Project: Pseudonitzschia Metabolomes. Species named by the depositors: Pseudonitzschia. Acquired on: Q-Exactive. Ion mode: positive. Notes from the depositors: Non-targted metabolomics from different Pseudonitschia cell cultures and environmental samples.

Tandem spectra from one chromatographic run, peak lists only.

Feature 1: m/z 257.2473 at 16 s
# m/z (Th)	abundance
75.0443	0.037
83.0858	0.016
85.1013	0.018
87.0443	0.018
89.0598	0.490
95.0856	0.011
97.1013	0.020
101.0596	0.034
103.0755	0.217
107.0856	0.012
109.1014	0.034
117.0911	0.011
121.1011	0.010
127.1119	0.015
145.1225	1.000
163.1322	0.028
257.2476	0.051

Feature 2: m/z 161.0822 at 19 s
# m/z (Th)	abundance
78.0346	0.011
79.0293	0.135
80.0496	0.015
81.0446	0.018
92.0497	0.119
93.0448	0.588
94.0400	0.024
94.0527	0.024
95.0604	0.223
96.0444	0.239
105.0452	0.017
105.0701	0.012
107.0604	0.059
108.0555	0.077
110.0601	0.042
111.0555	0.106
119.0606	0.229
120.0557	0.957
121.0635	0.263
133.0646	0.019
133.1012	0.014
134.0713	0.202
136.0509	0.078
143.0864	0.013
144.0561	0.022
146.0597	0.013
161.0826	1.000

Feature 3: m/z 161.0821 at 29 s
# m/z (Th)	abundance
78.0341	0.038
79.0293	0.118
80.0498	0.016
81.0450	0.015
92.0496	0.093
93.0448	0.648
94.0401	0.037
94.0526	0.032
95.0604	0.176
96.0444	0.239
105.0448	0.042
105.0699	0.036
107.0603	0.075
108.0559	0.073
110.0599	0.014
111.0553	0.107
119.0605	0.203
120.0557	0.894
121.0635	0.246
133.1012	0.011
134.0713	0.196
136.0507	0.048
137.0591	0.013
144.0560	0.037
146.0590	0.022
161.0825	1.000

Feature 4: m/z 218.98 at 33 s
# m/z (Th)	abundance
84.9599	0.105
102.9703	0.020
120.9809	0.008
134.9632	0.005
134.9989	0.030
153.0095	0.018
162.9940	0.034
172.9778	0.014
180.9312	0.006
182.9614	0.008
190.9534	0.013
190.9889	0.190
200.9731	0.099
208.9642	0.018
218.9839	1.000

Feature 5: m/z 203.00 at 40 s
# m/z (Th)	abundance
80.9480	0.027
82.0139	0.116
82.9451	0.040
100.0244	0.975
118.0350	0.363
120.8783	0.054
156.9973	0.019
157.1015	0.011
171.0628	0.043
179.9813	0.815
197.9919	1.000
202.9970	0.020

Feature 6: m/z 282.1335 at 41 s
# m/z (Th)	abundance
80.0497	0.014
93.0699	0.013
94.0650	0.017
105.0698	0.022
107.0855	0.021
111.0803	0.012
131.0854	0.015
132.0810	0.020
149.0963	0.077
151.0756	0.076
160.0758	0.030
172.0609	0.013
176.1073	0.020
178.0865	0.133
190.1226	0.014
191.1067	0.055
194.1177	0.105
206.0807	0.013
209.1169	0.011
218.1182	0.022
222.1127	0.028
224.0920	0.127
236.1283	0.271
240.1231	0.061
246.1310	0.012
264.0836	0.016
264.1198	0.021
282.1336	1.000

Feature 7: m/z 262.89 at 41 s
# m/z (Th)	abundance
142.9387	0.410
164.9207	1.000
245.0917	0.021
245.1288	0.027

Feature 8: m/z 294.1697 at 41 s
# m/z (Th)	abundance
111.0235	0.007
120.0237	0.018
168.0655	0.008
181.9701	0.007
199.9806	0.018
230.1545	0.007
232.1337	0.006
234.1481	0.017
248.1290	0.007
276.0864	0.009
276.1250	0.012
276.1642	0.016
277.1196	0.009
294.1700	1.000

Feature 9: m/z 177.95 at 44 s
# m/z (Th)	abundance
88.0216	0.190
105.0699	0.037
119.0491	0.050
136.0760	0.039
146.0824	0.029
147.9920	0.051
150.0912	0.038
154.9331	0.058
155.0307	0.041
156.9980	0.056
160.0762	0.047
164.0300	0.276
172.9427	1.000

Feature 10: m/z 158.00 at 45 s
# m/z (Th)	abundance
78.9973	0.065
84.9599	0.123
97.0077	0.439
102.9704	0.036
106.9920	0.350
120.0237	0.010
120.9810	0.023
125.0026	1.000
130.0080	0.013
132.9644	0.023
141.9698	0.048
148.0186	0.024
158.0029	0.019

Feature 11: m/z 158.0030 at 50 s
# m/z (Th)	abundance
78.9972	0.065
84.9599	0.016
97.0077	0.443
98.0601	0.012
106.9920	0.371
111.9682	0.014
125.0026	1.000
134.9959	0.011
148.0185	0.025
158.0029	0.016

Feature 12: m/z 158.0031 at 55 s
# m/z (Th)	abundance
78.9972	0.058
97.0077	0.435
106.9920	0.369
125.0026	1.000
130.0081	0.010
148.0185	0.021
158.0033	0.017

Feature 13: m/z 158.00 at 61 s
# m/z (Th)	abundance
78.9973	0.060
97.0077	0.426
106.9920	0.352
125.0026	1.000
148.0187	0.020
158.0030	0.018

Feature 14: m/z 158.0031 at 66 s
# m/z (Th)	abundance
78.9973	0.063
97.0077	0.441
106.9921	0.367
125.0027	1.000
130.0081	0.011
148.0188	0.022
158.0032	0.017

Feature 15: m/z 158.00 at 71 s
# m/z (Th)	abundance
78.9972	0.056
97.0077	0.426
106.9920	0.357
125.0026	1.000
130.0079	0.011
148.0185	0.019
158.0033	0.018

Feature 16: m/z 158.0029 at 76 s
# m/z (Th)	abundance
78.9972	0.060
97.0077	0.433
106.9920	0.371
125.0026	1.000
130.0080	0.010
148.0186	0.023
158.0030	0.019

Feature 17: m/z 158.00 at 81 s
# m/z (Th)	abundance
78.9972	0.056
97.0076	0.429
106.9920	0.357
125.0025	1.000
130.0078	0.011
148.0185	0.021
158.0031	0.017

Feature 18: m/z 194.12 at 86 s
# m/z (Th)	abundance
82.9333	0.005
98.0599	0.005
107.0493	0.033
120.0809	0.006
121.0889	0.006
134.0601	0.012
135.0441	0.386
135.0799	0.006
141.9703	0.014
142.9787	0.022
148.0758	0.012
149.0598	0.023
170.9735	0.044
176.0707	0.017
176.1074	0.020
179.0934	0.006
194.1177	1.000

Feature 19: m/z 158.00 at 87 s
# m/z (Th)	abundance
78.9973	0.062
97.0077	0.463
106.9920	0.377
120.0238	0.011
125.0026	1.000
130.0081	0.011
148.0187	0.020
158.0034	0.017

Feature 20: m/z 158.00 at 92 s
# m/z (Th)	abundance
78.9973	0.069
97.0077	0.446
106.9921	0.375
125.0026	1.000
148.0186	0.021
158.0032	0.016

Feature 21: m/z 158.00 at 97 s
# m/z (Th)	abundance
78.9973	0.059
97.0077	0.412
106.9921	0.356
125.0027	1.000
130.0080	0.011
148.0187	0.020
158.0033	0.016

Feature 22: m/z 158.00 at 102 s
# m/z (Th)	abundance
78.9972	0.058
97.0077	0.423
106.9920	0.359
125.0026	1.000
130.0078	0.012
148.0187	0.019
158.0031	0.016

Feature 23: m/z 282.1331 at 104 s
# m/z (Th)	abundance
91.0541	0.017
94.0651	0.017
105.0701	0.043
119.0854	0.020
132.0808	0.018
149.0962	0.092
151.0754	0.111
160.0762	0.045
176.1063	0.015
178.0864	0.123
190.1227	0.018
191.1068	0.062
192.1018	0.017
194.1175	0.065
218.0807	0.018
218.1186	0.016
222.1127	0.023
222.1480	0.019
224.0917	0.104
236.0923	0.053
236.1283	0.238
240.1234	0.056
246.1321	0.025
264.0872	0.056
264.1233	0.060
264.1620	0.033
265.1191	0.044
282.1341	1.000

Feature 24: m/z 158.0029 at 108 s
# m/z (Th)	abundance
78.9972	0.057
97.0077	0.422
106.9920	0.362
125.0026	1.000
148.0187	0.023
158.0032	0.016

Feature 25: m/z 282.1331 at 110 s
# m/z (Th)	abundance
105.0703	0.013
111.0805	0.012
131.0855	0.015
132.0805	0.013
149.0963	0.078
151.0757	0.059
160.0760	0.031
176.1075	0.036
178.0862	0.132
190.1235	0.013
191.1063	0.055
192.1024	0.013
194.1178	0.082
206.0813	0.015
218.0806	0.012
218.1183	0.032
222.1130	0.039
222.1482	0.015
224.0917	0.115
236.1281	0.231
237.1231	0.012
240.1227	0.050
246.1106	0.013
246.1318	0.027
264.0884	0.043
264.1218	0.026
264.1620	0.014
282.1340	1.000

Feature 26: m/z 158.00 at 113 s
# m/z (Th)	abundance
78.9972	0.065
97.0077	0.428
106.9920	0.344
120.0237	0.011
125.0026	1.000
130.0078	0.011
148.0185	0.017
158.0030	0.017

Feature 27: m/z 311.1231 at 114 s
# m/z (Th)	abundance
108.0807	0.081
124.0759	0.101
136.0757	0.674
153.1022	0.369
165.0545	0.162
175.0753	0.039
177.0906	0.044
178.0873	0.046
182.0813	0.155
190.0866	0.077
204.1026	0.041
220.0969	0.087
232.0971	0.038
232.1339	0.065
247.1098	0.042
247.1437	0.045
248.0923	0.119
249.1242	0.039
265.1190	0.192
266.1024	0.091
275.1007	0.125
275.1389	0.086
276.0872	0.085
293.1127	0.598
293.1517	0.147
294.0978	0.144
294.1347	0.045
311.1237	1.000

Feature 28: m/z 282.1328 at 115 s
# m/z (Th)	abundance
94.0651	0.018
105.0699	0.020
107.0856	0.020
124.0757	0.016
132.0809	0.024
149.0963	0.071
151.0753	0.094
160.0762	0.039
172.0606	0.017
176.1075	0.028
178.0863	0.164
190.1224	0.019
191.1069	0.053
194.1176	0.099
218.0819	0.018
218.1181	0.025
222.1118	0.034
224.0919	0.138
236.0916	0.017
236.1280	0.278
237.1233	0.019
240.1233	0.049
246.1313	0.021
264.0877	0.031
264.1235	0.038
264.1618	0.010
265.1197	0.017
282.1338	1.000

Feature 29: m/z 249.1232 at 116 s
# m/z (Th)	abundance
93.0701	0.008
133.1008	0.008
144.0809	0.034
158.0966	0.048
159.0804	0.008
159.1167	0.009
160.0761	0.007
161.0962	0.008
162.0914	0.012
172.0997	0.046
175.1116	0.009
176.1071	0.007
185.0972	0.007
187.1230	0.197
202.0866	0.047
203.1188	0.034
204.1018	0.009
205.0974	0.020
205.1343	0.023
213.1019	0.024
214.0863	0.008
231.0409	0.008
231.0776	0.021
231.1134	0.135
231.1495	0.024
232.0973	0.022
232.1336	0.027
249.1243	1.000

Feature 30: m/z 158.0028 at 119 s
# m/z (Th)	abundance
78.9972	0.067
97.0077	0.451
106.9920	0.368
120.0237	0.010
125.0026	1.000
130.0078	0.013
148.0187	0.021
158.0032	0.018

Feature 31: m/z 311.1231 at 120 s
# m/z (Th)	abundance
108.0807	0.085
124.0759	0.152
136.0757	0.672
153.1022	0.449
177.0909	0.074
191.0700	0.044
204.1018	0.095
204.1391	0.045
220.0963	0.080
221.1286	0.075
222.1136	0.065
232.1332	0.069
247.1071	0.106
248.0921	0.114
249.1239	0.094
250.1071	0.043
250.1435	0.072
251.1026	0.079
265.1188	0.246
266.1017	0.104
275.1024	0.110
275.1389	0.041
276.0856	0.079
293.0759	0.088
293.1128	0.578
293.1514	0.209
294.0970	0.103
311.1240	1.000

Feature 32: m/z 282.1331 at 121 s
# m/z (Th)	abundance
80.0495	0.015
93.0699	0.014
105.0702	0.023
107.0856	0.015
111.0804	0.016
119.0854	0.014
126.0552	0.016
131.0856	0.016
132.0808	0.025
149.0962	0.094
151.0755	0.082
160.0758	0.034
163.1122	0.012
176.1070	0.024
178.0863	0.140
190.1227	0.015
191.1065	0.047
194.1177	0.104
206.0812	0.015
218.1179	0.022
222.1123	0.030
224.0921	0.136
236.1282	0.289
240.1229	0.067
264.0862	0.024
264.1187	0.026
264.1642	0.013
282.1337	1.000

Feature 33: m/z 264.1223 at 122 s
# m/z (Th)	abundance
160.1121	0.024
187.0998	0.005
190.0865	0.011
202.1236	0.010
218.1170	0.031
219.1135	0.011
220.1338	0.010
222.1130	0.016
246.0750	0.005
246.1118	0.119
246.1506	0.015
247.1089	0.012
264.1231	1.000

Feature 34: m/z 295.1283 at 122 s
# m/z (Th)	abundance
124.0757	0.014
133.0653	0.013
138.0915	0.034
140.0706	0.014
145.1013	0.018
160.0760	0.019
161.0959	0.015
189.0545	0.013
189.0910	0.032
190.0858	0.014
204.1029	0.019
205.0995	0.013
207.1131	0.014
231.1158	0.021
232.0967	0.037
233.1286	0.062
235.1078	0.018
249.1229	0.072
250.1077	0.018
251.1029	0.013
251.1392	0.039
259.1067	0.058
260.0915	0.017
277.0818	0.048
277.1181	0.312
277.1559	0.037
278.1013	0.064
295.1291	1.000

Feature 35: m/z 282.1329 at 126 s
# m/z (Th)	abundance
80.0496	0.015
93.0699	0.013
94.0650	0.019
105.0699	0.024
107.0856	0.021
111.0805	0.017
131.0857	0.016
132.0805	0.021
149.0961	0.093
151.0754	0.096
160.0757	0.030
163.1117	0.012
172.0606	0.012
176.1070	0.029
178.0863	0.144
190.1225	0.014
191.1066	0.061
194.1176	0.104
206.0815	0.017
209.1172	0.013
218.1176	0.027
222.1122	0.030
224.0919	0.138
236.1281	0.282
240.1228	0.053
246.1315	0.011
264.1190	0.020
282.1335	1.000

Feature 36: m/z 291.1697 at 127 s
# m/z (Th)	abundance
79.0543	0.080
123.0441	0.272
202.1231	0.032
245.1287	0.025
247.1079	0.012
247.1449	0.029
255.0750	0.035
255.1492	0.011
273.0864	0.076
273.1253	0.058
273.1595	1.000
274.1074	0.011
274.1432	0.028
291.1709	0.789

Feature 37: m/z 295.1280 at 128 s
# m/z (Th)	abundance
109.0650	0.013
119.0853	0.015
124.0758	0.018
138.0913	0.048
140.0708	0.015
161.0959	0.032
175.0755	0.017
177.0908	0.016
188.1077	0.015
189.0907	0.018
203.0693	0.016
204.1023	0.015
206.1169	0.028
207.1134	0.015
231.1125	0.039
232.0963	0.034
233.1287	0.055
234.1125	0.016
235.1077	0.014
249.1227	0.065
250.1072	0.045
251.1391	0.036
259.1081	0.053
277.0803	0.042
277.1181	0.266
277.1530	0.034
278.1012	0.067
295.1288	1.000

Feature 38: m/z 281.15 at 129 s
# m/z (Th)	abundance
119.0855	0.005
136.0753	0.016
161.0960	0.005
190.0863	0.009
192.1012	0.008
207.1124	0.009
218.0807	0.011
219.1136	0.012
219.1492	0.010
221.0936	0.008
221.1289	0.010
222.0771	0.005
235.0729	0.008
235.1103	0.017
236.0913	0.012
237.1229	0.010
245.1285	0.234
263.0653	0.014
263.1025	0.045
263.1383	0.205
264.0865	0.012
264.1223	0.025
281.1493	1.000

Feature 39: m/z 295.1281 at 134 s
# m/z (Th)	abundance
110.0601	0.033
119.0858	0.016
124.0759	0.030
140.0704	0.014
145.1014	0.015
159.0811	0.013
161.0960	0.033
175.0751	0.015
189.0906	0.027
190.0863	0.013
203.1066	0.012
206.1178	0.016
231.0651	0.015
231.1127	0.062
232.0967	0.050
233.1287	0.067
234.1132	0.016
235.1083	0.029
249.1237	0.072
250.1080	0.026
251.1380	0.019
259.1088	0.067
260.0901	0.015
277.0819	0.035
277.1181	0.285
277.1539	0.046
278.1008	0.071
295.1292	1.000

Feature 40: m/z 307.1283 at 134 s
# m/z (Th)	abundance
107.0855	0.010
122.0599	0.023
124.0759	0.011
136.0759	0.008
140.0712	0.009
145.1011	0.013
147.0812	0.011
148.0757	0.009
152.0706	0.010
162.0918	0.011
173.0958	0.012
216.1027	0.010
217.1355	0.009
219.1134	0.056
243.1132	0.025
244.0963	0.009
245.1284	0.071
246.1123	0.012
261.0855	0.012
261.1223	0.045
262.1068	0.013
263.1400	0.038
271.1061	0.027
289.0812	0.051
289.1184	0.193
289.1553	0.046
290.1039	0.025
307.1295	1.000

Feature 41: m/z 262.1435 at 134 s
# m/z (Th)	abundance
198.1271	0.008
202.0865	0.006
202.1232	0.006
216.1019	0.017
216.1387	0.018
244.0955	0.007
244.1335	0.027
262.1439	1.000

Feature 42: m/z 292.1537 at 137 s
# m/z (Th)	abundance
79.0545	0.006
84.0809	0.005
93.0700	0.005
96.0806	0.035
110.0965	0.046
119.0859	0.007
123.0442	0.020
124.0474	0.012
162.0911	0.017
228.1384	0.013
230.1172	0.005
230.1545	0.007
232.1335	0.007
246.1135	0.015
246.1497	0.018
248.1283	0.007
256.1330	0.014
274.1095	0.031
274.1443	0.093
274.1775	0.005
275.1049	0.014
275.1405	0.018
292.1547	1.000

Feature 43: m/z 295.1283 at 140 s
# m/z (Th)	abundance
110.0600	0.028
121.0647	0.016
124.0762	0.017
136.0760	0.030
140.0704	0.016
161.0964	0.031
189.0915	0.034
190.0861	0.015
191.1188	0.015
195.0771	0.016
203.0683	0.024
204.1019	0.031
205.1347	0.017
206.0811	0.016
231.1156	0.066
232.0965	0.061
233.1287	0.103
234.1131	0.045
249.1233	0.100
250.1082	0.033
251.1392	0.037
259.1064	0.049
260.0920	0.017
277.0824	0.039
277.1184	0.373
277.1539	0.062
278.0999	0.063
295.1293	1.000

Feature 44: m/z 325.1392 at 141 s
# m/z (Th)	abundance
124.0758	0.051
145.1013	0.047
152.0708	0.044
161.0963	0.047
175.0754	0.041
176.1079	0.042
177.0908	0.042
215.0697	0.045
217.0868	0.044
220.0974	0.059
244.0968	0.045
246.1139	0.047
247.1078	0.048
261.0766	0.052
261.1228	0.087
262.1057	0.080
263.1395	0.059
264.1233	0.052
265.1187	0.062
279.0936	0.050
279.1334	0.146
280.1176	0.050
289.1161	0.120
290.1033	0.076
307.0889	0.132
307.1281	0.445
308.1084	0.107
325.1404	1.000

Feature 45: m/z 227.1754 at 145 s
# m/z (Th)	abundance
79.0545	0.017
96.0808	0.206
97.0648	0.010
100.1121	0.005
113.1074	0.035
114.0914	0.135
115.0754	0.013
209.1312	0.007
209.1650	0.235
227.1756	1.000

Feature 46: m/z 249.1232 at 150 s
# m/z (Th)	abundance
138.0910	0.014
147.0804	0.008
159.0802	0.009
175.1114	0.008
186.1275	0.019
188.1080	0.009
188.1433	0.021
189.1038	0.008
202.1227	0.016
203.0825	0.018
203.1194	0.062
203.1538	0.028
204.1019	0.019
205.0992	0.008
205.1337	0.059
214.1232	0.060
217.0979	0.020
221.1289	0.008
231.0419	0.035
231.0823	0.047
231.1129	0.231
231.1493	0.785
232.0955	0.009
249.1239	1.000

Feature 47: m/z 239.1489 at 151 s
# m/z (Th)	abundance
87.0441	0.013
89.0598	1.000
107.0703	0.032
114.0662	0.017
126.0916	0.026
133.0860	0.450
151.0968	0.033
177.1126	0.038
193.0992	0.011
195.1236	0.024
221.0956	0.014
221.1295	0.025
239.1472	0.102

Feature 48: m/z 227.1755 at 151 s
# m/z (Th)	abundance
79.0544	0.016
96.0808	0.190
97.0648	0.009
113.1073	0.037
114.0914	0.122
115.0754	0.009
209.1650	0.226
227.1757	1.000

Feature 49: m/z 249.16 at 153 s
# m/z (Th)	abundance
175.0754	0.015
176.1072	0.019
186.1280	0.033
188.1446	0.037
189.1026	0.021
190.1225	0.015
192.1385	0.016
202.1224	0.014
203.0845	0.023
203.1201	0.038
204.1011	0.013
205.1340	0.019
214.1229	0.076
217.0980	0.015
231.0400	0.014
231.0825	0.048
231.1163	0.074
231.1494	1.000
232.0974	0.020
249.1611	0.345

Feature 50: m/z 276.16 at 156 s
# m/z (Th)	abundance
214.1594	0.007
216.1025	0.016
230.1167	0.028
230.1546	0.006
232.1328	0.008
240.1376	0.007
258.0889	0.007
258.1145	0.024
258.1482	0.042
259.1100	0.008
276.1597	1.000

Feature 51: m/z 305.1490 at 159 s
# m/z (Th)	abundance
79.0544	0.068
119.0858	0.009
123.0441	0.213
157.1013	0.019
159.0808	0.021
171.0803	0.009
171.1172	0.009
173.0959	0.010
176.0714	0.010
199.0758	0.009
200.1071	0.024
203.1070	0.008
216.1386	0.019
230.1050	0.009
231.1122	0.024
243.1131	0.012
243.1491	0.009
255.1490	0.029
259.1001	0.021
259.1443	0.539
261.1222	0.020
273.1591	0.031
287.0645	0.011
287.1003	0.047
287.1386	0.052
288.0871	0.020
288.1229	0.010
305.1505	1.000
